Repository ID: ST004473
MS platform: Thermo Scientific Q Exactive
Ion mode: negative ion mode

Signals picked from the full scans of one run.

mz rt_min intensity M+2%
381.169 2.72 7.7e5 -
265.085 2.72 7.7e5 -
451.174 2.72 7.5e5 -
479.206 2.72 7.5e5 -
319.096 2.72 7.5e5 -
425.159 2.72 7.5e5 -
281.080 2.72 7.4e5 -
580.362 2.72 7.4e5 -
453.227 2.72 6.9e5 -
409.200 2.72 6.4e5 -
303.101 2.72 6.2e5 -
405.167 2.72 6.1e5 -
411.162 2.72 5.6e5 -
375.121 2.72 5.4e5 -
433.163 2.72 5.3e5 -
421.199 2.72 5.1e5 -
347.091 2.72 4.5e5 -
419.148 2.72 4.5e5 -
411.180 2.73 1.0e6 -
281.116 2.73 1.0e6 -
377.137 2.73 9.7e5 -
355.153 2.73 8.5e5 -
242.177 2.73 7.9e5 -
449.195 2.73 7.3e5 -
339.158 2.73 7.3e5 -
237.090 2.73 6.6e5 -
281.097 2.73 6.6e5 -
353.174 2.73 6.3e5 -
283.096 2.73 5.6e5 -
439.175 2.73 5.4e5 -
463.210 2.73 5.4e5 -
265.122 2.73 4.7e5 -
355.249 2.73 4.7e5 -
391.117 2.73 4.6e5 -
449.159 2.73 3.8e5 -
237.054 2.73 1.5e6 -
159.066 2.73 1.3e6 -
367.153 2.73 1.0e6 -
295.132 2.73 9.1e5 -
435.179 2.73 7.0e5 -
337.216 2.73 6.8e5 -
423.143 2.73 6.4e5 -
337.123 2.73 6.1e5 -
377.173 2.73 5.5e5 -
321.075 2.73 5.4e5 -
525.249 2.73 4.2e5 -
413.195 2.73 4.0e5 -
399.180 2.73 3.8e5 -
423.180 2.74 1.6e6 31
379.153 2.74 1.3e6 -
379.117 2.74 1.3e6 -
427.170 2.74 1.2e6 -
437.195 2.74 7.7e5 -
279.065 2.74 7.7e5 -
481.221 2.74 7.1e5 -
469.222 2.74 5.8e5 -
453.191 2.74 4.8e5 -
235.075 2.74 4.7e5 -
325.106 2.74 4.5e5 -
620.337 2.74 4.5e5 -
568.268 2.74 4.3e5 -
397.200 2.74 4.0e5 -
316.221 2.74 3.8e5 -
321.184 2.74 3.7e5 -
429.166 2.74 3.7e5 -
347.154 2.74 3.4e5 -
524.300 2.75 1.7e6 26
476.279 2.75 1.1e6 -
571.290 2.75 9.8e5 -
381.133 2.75 7.9e5 -
478.295 2.75 6.6e5 -
632.302 2.75 5.9e5 -
309.075 2.75 5.5e5 -
311.091 2.75 5.3e5 -
325.087 2.75 5.3e5 -
528.309 2.75 5.1e5 -
425.195 2.75 4.8e5 -
544.318 2.75 4.0e5 -
933.534 2.75 3.8e5 -
253.085 2.75 3.7e5 -
143.035 2.75 3.6e5 -
195.043 2.75 3.3e5 -
267.065 2.75 3.2e5 -
192.067 2.75 3.2e5 -
496.268 2.75 9.0e5 -
135.895 2.76 4.6e5 -
273.171 2.76 1.2e6 -
840.533 2.76 6.0e5 -
462.287 2.76 3.9e5 -
582.310 2.76 3.6e5 -
816.533 2.77 8.1e5 -
464.302 2.77 5.6e5 -
178.051 2.77 2.5e5 -
643.290 2.77 2.3e5 -
162.843 2.77 1.4e6 -
792.533 2.77 2.8e5 -
297.099 2.77 2.4e5 -
562.337 2.77 2.2e5 -
85.030 2.77 2.1e5 -
145.014 2.78 3.1e5 -
127.017 2.78 2.9e5 -
168.832 2.78 2.3e5 -
94.991 2.78 2.1e5 -
164.840 2.79 1.2e6 -
166.835 2.79 5.1e5 -
435.489 2.79 3.5e5 -
438.485 2.79 2.3e5 -
465.305 2.79 2.2e5 -
91.967 2.79 5.6e5 -
352.989 2.79 3.3e5 -
339.211 2.79 2.5e5 -
99.926 2.80 3.2e5 -
818.531 2.80 3.0e5 -
842.533 2.80 2.8e5 -
409.987 2.81 8.6e5 -
488.493 2.81 3.7e5 -
332.479 2.81 3.2e5 -
695.333 2.81 2.6e5 -
382.487 2.81 5.2e5 -
146.967 2.81 2.8e5 -
460.993 2.82 7.7e5 -
208.935 2.82 5.5e5 -
110.917 2.84 3.7e5 -
353.988 2.85 5.2e5 -
384.484 2.85 3.8e5 -
465.985 2.85 2.4e5 -
125.946 2.86 1.7e6 -
437.487 2.86 3.5e5 -
513.996 2.86 2.6e5 -
458.996 2.86 2.1e5 -
357.982 2.87 6.7e5 -
291.210 2.87 4.1e5 -
596.496 2.87 2.8e5 -
321.238 2.87 2.7e5 -
355.985 2.88 1.3e6 -
436.488 2.88 3.6e5 -
498.991 2.88 3.0e5 -
108.920 2.89 9.6e5 -
199.970 2.89 8.0e5 -
303.980 2.90 1.6e6 -
329.483 2.90 1.5e6 -
356.983 2.90 1.5e6 -
328.485 2.90 1.4e6 -
462.990 2.90 1.2e6 68
246.983 2.90 1.1e6 -
319.241 2.90 7.5e5 -
127.944 2.90 6.1e5 -
305.977 2.90 6.0e5 -
517.990 2.90 4.7e5 -
408.988 2.90 4.2e5 -
838.006 2.90 3.6e5 -
491.488 2.90 3.1e5 -
623.997 2.90 2.7e5 -
498.325 2.90 2.6e5 -
840.004 2.90 2.5e5 -
783.007 2.90 2.4e5 -
595.498 2.90 2.2e5 -
694.667 2.90 2.2e5 -
354.986 2.90 1.3e6 -
74.940 2.90 1.0e6 -
106.923 2.90 9.3e5 -
331.480 2.90 7.1e5 -
383.485 2.90 5.2e5 -
461.991 2.90 4.5e5 -
490.490 2.90 4.2e5 -
302.982 2.90 3.6e5 -
410.985 2.90 3.6e5 -
516.991 2.90 2.8e5 -
385.482 2.90 2.6e5 -
695.998 2.90 2.4e5 -
499.656 2.90 2.4e5 -
497.660 2.90 2.3e5 -
250.977 2.91 1.1e6 -
299.986 2.91 8.8e5 -
407.990 2.91 6.2e5 -
358.981 2.91 5.6e5 -
411.984 2.91 4.9e5 -
489.491 2.91 4.6e5 -
252.974 2.91 3.9e5 -
466.984 2.91 3.7e5 -
543.493 2.91 2.4e5 -
434.491 2.91 2.3e5 -
327.486 2.91 7.0e5 -
276.480 2.91 2.7e5 -
275.481 2.92 2.6e5 -
330.482 2.93 1.2e6 -
622.998 2.94 2.4e5 -
621.999 2.96 2.3e5 -
381.488 2.96 3.9e5 -
785.003 2.96 2.2e5 -
515.993 2.98 4.9e5 -
597.495 2.98 3.2e5 -
101.024 2.99 8.6e5 -
158.082 2.99 4.3e5 -
836.010 2.99 3.0e5 -
131.035 2.99 2.9e5 -
189.041 3.01 5.4e5 -
77.015 3.01 2.9e5 -
117.056 3.01 2.7e5 -
123.049 3.02 7.7e5 -
